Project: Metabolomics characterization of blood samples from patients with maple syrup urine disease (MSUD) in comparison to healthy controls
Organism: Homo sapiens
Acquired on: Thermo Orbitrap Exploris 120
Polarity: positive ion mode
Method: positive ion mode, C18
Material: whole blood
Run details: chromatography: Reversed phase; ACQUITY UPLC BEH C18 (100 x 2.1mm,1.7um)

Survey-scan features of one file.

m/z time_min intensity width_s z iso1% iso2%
83.0859 0.03 4.5e6 9 - - -
99.5314 0.04 1.1e6 23 - - -
84.0949 0.08 1.5e6 5 - - -
85.1015 0.10 1.5e6 2 1 10 -
110.0088 0.12 1.1e7 5 - - -
83.0608 0.12 1.9e6 19 - - -
81.0703 0.12 2.7e6 18 - - -
94.0454 0.13 9.5e6 6 1 9 -
73.5322 0.13 3.8e6 3 - - -
74.0605 0.16 2.7e6 18 - - -
110.0088 0.18 9.8e6 2 - - -
102.0916 0.18 9.1e6 10 - - -
85.0781 0.18 7.7e5 2 - - -
94.0455 0.19 7.5e6 2 1 14 -
102.0916 0.20 7.3e6 2 - - -
83.0859 0.20 4.1e6 8 - - -
85.0845 0.21 1.0e7 4 - - -
149.0475 0.21 1.1e6 5 - - -
85.0846 0.23 9.0e6 2 - - -
102.0916 0.23 7.7e6 6 - - -
94.0454 0.23 7.8e6 6 - - -
125.9862 0.23 2.1e6 4 - - -
100.0246 0.24 5.8e6 10 - - -
110.0088 0.28 1.3e7 9 - - -
73.0473 0.28 3.7e6 16 - - -
84.0669 0.28 1.3e6 7 - - -
95.0494 0.28 1.0e6 5 - - -
118.0349 0.28 8.8e5 20 - - -
85.1015 0.28 1.5e6 3 - - -
119.0855 0.30 3.0e6 15 - - -
82.0655 0.31 1.5e7 8 - - -
103.1119 0.32 9.9e6 19 - - -
84.0959 0.32 1.3e6 6 - - -
83.0859 0.33 3.9e6 6 1 11 8
81.0703 0.35 2.4e6 5 - - -
125.9861 0.35 1.9e6 3 - - -
371.1001 0.35 8.7e5 18 - - -
73.0653 0.35 2.6e6 13 - - -
95.0494 0.35 9.4e5 3 - - -
111.1169 0.36 2.4e6 6 - - -
141.0062 0.39 1.3e6 3 - - -
82.0142 0.39 1.1e7 3 1 13 14
123.0403 0.39 8.7e6 3 1 16 16
73.5322 0.39 8.3e6 3 - - -
145.0343 0.39 6.5e6 3 1 12 13
83.5363 0.39 6.4e6 3 - - -
88.0760 0.39 5.8e6 2 - - -
83.0379 0.39 5.6e6 3 - - -
142.0711 0.39 5.1e6 3 - - -
103.5607 0.39 3.7e6 3 - - -
163.0446 0.39 2.4e6 3 - - -
119.0553 0.39 1.8e6 3 - - -
142.0347 0.39 1.8e6 3 - - -
91.0451 0.39 1.7e6 3 - - -
94.5457 0.39 1.6e6 3 - - -
230.1231 0.39 1.6e6 2 - - -
186.0607 0.39 1.6e6 2 - - -
117.0397 0.39 1.5e6 3 - - -
94.5472 0.39 1.5e6 2 - - -
74.5310 0.39 1.4e6 3 - - -
175.0447 0.39 1.4e6 2 - - -
211.0923 0.39 1.4e6 3 - - -
77.0088 0.39 1.3e6 3 - - -
161.0292 0.39 1.2e6 2 - - -
156.0138 0.39 1.2e6 2 - - -
274.0169 0.39 1.1e6 2 - - -
251.0010 0.39 1.1e6 2 - - -
115.0114 0.39 1.0e6 3 - - -
74.0327 0.39 1.0e6 3 - - -
208.9544 0.39 9.6e5 1 - - -
144.0686 0.39 9.5e5 3 - - -
161.0656 0.39 9.5e5 2 - - -
159.0499 0.39 9.0e5 3 - - -
205.0916 0.39 8.7e5 3 - - -
231.9703 0.39 8.7e5 2 - - -
129.0199 0.40 1.2e7 3 1 7 -
171.0660 0.40 9.0e6 3 1 13 10
152.0357 0.40 8.7e6 2 - - -
218.9831 0.40 8.6e6 2 1 23 21
129.0395 0.40 8.5e6 3 1 14 12
261.0298 0.40 7.3e6 2 1 23 25
146.0296 0.40 7.1e6 3 1 12 14
241.9989 0.40 6.4e6 2 1 26 30
188.0764 0.40 5.7e6 3 1 10 12
111.0096 0.40 5.4e6 3 1 8 -
165.0605 0.40 5.4e6 2 - - -
72.0812 0.40 5.1e6 3 - - -
148.0506 0.40 4.8e6 3 1 13 -
106.0042 0.40 4.1e6 3 - - -
284.0456 0.40 3.7e6 2 1 32 27
83.0392 0.40 3.3e6 3 - - -
123.0138 0.40 3.2e6 3 - - -
95.0441 0.40 2.8e6 3 - - -
118.0349 0.40 2.8e6 3 - - -
91.5427 0.40 2.6e6 2 - - -
190.0976 0.40 2.4e6 3 1 17 -
101.0253 0.40 2.3e6 2 - - -
200.9726 0.40 2.3e6 2 - - -
207.1072 0.40 2.2e6 2 - - -
169.0455 0.40 2.0e6 3 - - -
303.0765 0.40 2.0e6 2 - - -
89.1077 0.40 1.9e6 3 - - -
223.9884 0.40 1.8e6 2 - - -
168.0502 0.40 1.7e6 3 - - -
160.0816 0.40 1.7e6 2 - - -
119.0189 0.40 1.5e6 2 - - -
132.9980 0.40 1.3e6 3 - - -
187.0811 0.40 1.2e6 3 - - -
149.9526 0.40 1.2e6 2 - - -
141.0507 0.40 1.2e6 3 - - -
265.0148 0.40 1.1e6 2 - - -
143.0718 0.40 1.0e6 2 - - -
138.0271 0.40 7.9e5 3 - - -
215.0872 0.41 5.8e6 2 - - -
133.0970 0.41 5.5e6 2 - - -
116.0707 0.41 4.4e6 3 - - -
286.9575 0.41 1.3e6 2 - - -
115.0866 0.41 1.1e6 2 - - -
204.9566 0.42 6.8e6 2 - - -
272.9436 0.42 6.4e6 1 - - -
288.9175 0.42 4.5e6 1 - - -
237.0690 0.42 3.6e6 2 - - -
220.9304 0.42 1.9e6 1 - - -
185.1145 0.42 1.6e6 3 - - -
177.0606 0.42 1.5e6 3 - - -
148.1097 0.42 7.7e5 2 - - -
191.0764 0.42 1.2e7 3 - - -
158.9639 0.42 1.2e7 2 - - -
169.0945 0.42 1.1e7 3 1 6 9
239.1612 0.42 6.1e6 4 1 15 -
301.1402 0.42 5.9e6 5 1 15 -
129.1386 0.42 5.6e6 2 - - -
310.9120 0.42 3.9e6 2 - - -
378.8993 0.42 3.2e6 1 - - -
218.1859 0.42 2.9e6 2 - - -
343.0246 0.42 2.5e6 2 - - -
326.8859 0.42 2.3e6 2 - - -
327.0505 0.42 2.3e6 2 - - -
394.8731 0.42 2.2e6 2 - - -
294.9383 0.42 2.1e6 1 - - -
217.0467 0.42 2.1e6 4 - - -
244.9230 0.42 1.8e6 2 - - -
309.2027 0.42 1.7e6 5 - - -
237.1456 0.42 1.7e6 11 - - -
259.0634 0.42 1.4e6 2 - - -
275.0375 0.42 1.3e6 2 - - -
348.9897 0.42 8.7e5 3 - - -
258.8988 0.43 8.8e6 2 - - -
106.9508 0.43 8.7e6 3 - - -
174.9378 0.43 7.3e6 3 - - -
207.0503 0.43 7.0e6 3 - - -
248.8907 0.43 6.1e6 2 - - -
316.8779 0.43 4.7e6 2 - - -
161.1282 0.43 4.3e6 3 - - -
264.8646 0.43 3.6e6 2 - - -
332.8517 0.43 3.4e6 1 - - -
232.9170 0.43 3.0e6 2 - - -
112.1122 0.43 2.8e6 3 - - -
274.8726 0.43 2.8e6 2 - - -
223.0243 0.43 2.7e6 2 - - -
300.9040 0.43 2.6e6 2 - - -
317.1141 0.43 2.5e6 10 - - -
83.0471 0.43 2.4e6 6 - - -
300.8620 0.43 2.3e6 2 - - -
338.8599 0.43 2.2e6 2 - - -
144.1017 0.43 2.1e6 3 - - -
254.8988 0.43 1.9e6 2 - - -
199.0840 0.43 1.7e6 3 - - -
284.8881 0.43 1.7e6 1 - - -
335.0104 0.43 1.5e6 2 - - -
186.9117 0.43 1.5e6 2 - - -
260.8968 0.43 1.4e6 2 - - -
304.2602 0.43 1.1e6 8 - - -
155.0789 0.43 1.1e6 4 - - -
298.1866 0.43 1.0e6 2 - - -
167.1040 0.43 9.7e5 9 - - -
311.0347 0.43 9.0e5 2 - - -
322.8437 0.43 8.8e5 2 - - -
108.9489 0.43 7.8e5 2 - - -
122.9245 0.44 1.6e7 3 - - -
232.8962 0.44 1.0e7 2 - - -
190.9116 0.44 5.6e6 2 - - -
216.9223 0.44 5.3e6 2 - - -
200.0403 0.44 4.9e6 2 - - -
216.0142 0.44 4.1e6 2 - - -
183.1102 0.44 3.9e6 2 - - -
189.1595 0.44 3.4e6 2 - - -
322.8229 0.44 2.5e6 2 - - -
124.9226 0.44 2.5e6 3 - - -
182.9018 0.44 2.4e6 3 - - -
306.8490 0.44 2.3e6 2 - - -
185.0687 0.44 2.1e6 6 - - -
316.8359 0.44 1.4e6 5 - - -
255.1351 0.44 1.3e6 8 - - -
338.7969 0.44 1.1e6 2 - - -
338.8176 0.44 7.8e5 3 - - -
358.8203 0.44 7.7e5 4 - - -
114.8928 0.45 1.6e7 2 - - -
98.9190 0.45 7.7e6 3 - - -
248.8701 0.45 7.2e6 2 - - -
